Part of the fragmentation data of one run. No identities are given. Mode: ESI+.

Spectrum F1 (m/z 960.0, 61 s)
m/z;intensità (%)
290.6;3
635.4;2
727.6;2
749.6;2
785.2;2
788.9;2
812.7;2
958.0;3
959.6;3
960.0;100
960.1;4

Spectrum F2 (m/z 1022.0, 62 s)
m/z;intensità (%)
101.0;9
519.5;7
829.8;10
835.2;9
899.5;12
919.2;10
924.8;8
928.6;8
944.0;100
944.2;5
945.0;27
946.0;10
947.0;9
963.1;10
1003.0;9

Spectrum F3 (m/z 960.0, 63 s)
m/z;intensità (%)
135.3;3
694.0;3
701.7;3
744.2;3
768.8;4
785.6;4
803.2;4
807.3;3
819.7;3
830.1;3
837.6;3
842.8;3
846.6;3
899.9;3
907.7;3
958.0;2
958.0;4
959.7;3
960.0;100

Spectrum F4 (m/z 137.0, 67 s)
m/z;intensità (%)
90.0;9
90.5;31
96.5;12
98.0;23
98.2;9
98.5;9
99.0;11
99.5;29
99.5;9
106.5;9
106.9;10
107.0;100
107.5;12
108.5;32
109.0;9
114.5;9
115.0;10
116.0;83
116.0;12
116.1;9
117.0;13
117.0;9
117.0;11
117.5;12
118.5;12
120.0;13
120.9;13
121.1;10
122.0;10
125.0;43
126.0;14
127.5;10
131.5;11
135.0;10
137.0;9
137.1;14

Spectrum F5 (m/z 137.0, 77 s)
m/z;intensità (%)
73.4;9
88.5;6
90.5;27
91.0;12
96.5;7
97.0;6
98.0;35
98.5;9
99.5;14
99.9;5
102.0;6
105.7;6
107.0;57
107.5;7
108.5;17
109.0;6
116.0;100
116.9;6
117.0;8
117.5;9
118.0;9
125.0;15
126.0;6
127.5;22
130.5;9
133.5;7
134.9;7
135.0;8
135.1;6

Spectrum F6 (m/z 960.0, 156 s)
m/z;intensità (%)
492.4;12
572.2;7
715.3;7
769.9;7
941.0;10
943.2;7
949.8;7
958.0;5
960.0;100

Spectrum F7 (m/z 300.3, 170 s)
m/z;intensità (%)
109.1;7
117.0;7
123.1;7
136.0;8
163.0;7
181.0;7
187.0;7
194.1;10
197.0;7
198.0;8
199.0;11
199.1;7
204.0;8
211.0;7
211.1;8
213.1;8
213.1;10
215.1;7
221.1;7
223.1;7
229.1;7
233.1;6
235.2;6
238.9;8
240.2;7
240.9;7
241.0;7
249.0;10
249.1;8
254.9;8
257.2;7
262.1;7
263.7;7
273.1;9
275.3;7
300.3;100

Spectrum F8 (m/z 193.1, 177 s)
m/z;intensità (%)
95.5;5
102.0;5
107.0;6
107.1;7
109.1;8
119.1;5
122.1;5
131.1;7
133.0;6
134.9;6
135.0;7
139.1;6
140.0;6
141.1;8
144.6;8
145.1;7
147.0;5
147.1;5
149.1;7
149.6;6
150.6;7
151.0;5
151.1;6
153.1;6
154.1;6
154.6;7
156.0;5
157.1;5
160.1;7
163.1;6
169.0;11
170.1;6
173.1;6
183.0;6
193.1;100
193.2;8

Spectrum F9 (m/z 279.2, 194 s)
m/z;intensità (%)
49.7;4
100.1;4
101.0;15
125.0;5
146.8;4
147.0;5
147.1;4
153.0;5
163.1;5
170.1;5
171.1;5
171.9;5
175.1;4
182.0;4
183.9;4
187.0;5
201.1;5
203.1;100
204.1;9
212.9;4
221.1;14
223.2;7
227.1;4
229.1;4
237.1;6
241.0;5
244.1;5
244.2;4
247.1;5
247.2;5
248.1;4
259.6;5
263.2;4
277.1;7
277.2;6
279.2;6

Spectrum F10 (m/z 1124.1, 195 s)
m/z;intensità (%)
62.2;9
149.1;10
203.1;48
204.1;15
221.1;6
222.1;9
229.1;9
247.1;7
301.2;7
359.2;8
414.2;8
552.9;9
599.3;5
603.2;11
677.1;10
715.7;8
764.9;7
792.4;7
858.0;10
944.0;100
945.0;25
945.2;7
945.8;6
946.0;6
965.0;7
1009.3;11
1036.8;7
1039.2;8
1077.3;8
1120.8;8

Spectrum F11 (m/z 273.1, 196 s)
m/z;intensità (%)
124.0;8
135.1;11
139.1;7
153.0;10
160.1;8
163.0;9
169.0;8
178.0;7
181.0;8
182.1;10
187.1;12
189.1;14
190.0;9
191.9;8
193.1;10
194.6;11
197.0;12
197.1;8
202.1;7
208.0;9
213.0;9
215.7;14
216.1;9
223.0;10
230.1;8
234.6;10
241.1;8
252.6;10
254.1;11
254.9;10
255.2;8
271.1;17
271.2;15
273.1;8
273.1;100
273.5;8

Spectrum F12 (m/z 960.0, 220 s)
m/z;intensità (%)
135.1;7
222.1;6
235.1;5
296.2;5
325.2;8
333.1;5
339.1;5
368.5;5
371.1;7
387.4;5
433.1;6
457.2;5
466.3;5
511.2;5
529.3;6
562.8;7
613.3;5
622.9;7
636.2;6
677.8;6
710.2;6
711.2;5
726.2;6
755.5;7
767.3;8
771.1;6
825.6;6
831.2;8
834.7;5
861.3;7
884.3;7
895.2;6
942.9;6
947.0;6
960.0;100
960.1;6

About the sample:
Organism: Cyanobacteria
Instrument: maXis
Preparation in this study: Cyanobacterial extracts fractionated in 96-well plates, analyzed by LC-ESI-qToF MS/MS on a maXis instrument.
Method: LC-ESI-qToF MS/MS, maXis
Title: Cyanobacteria
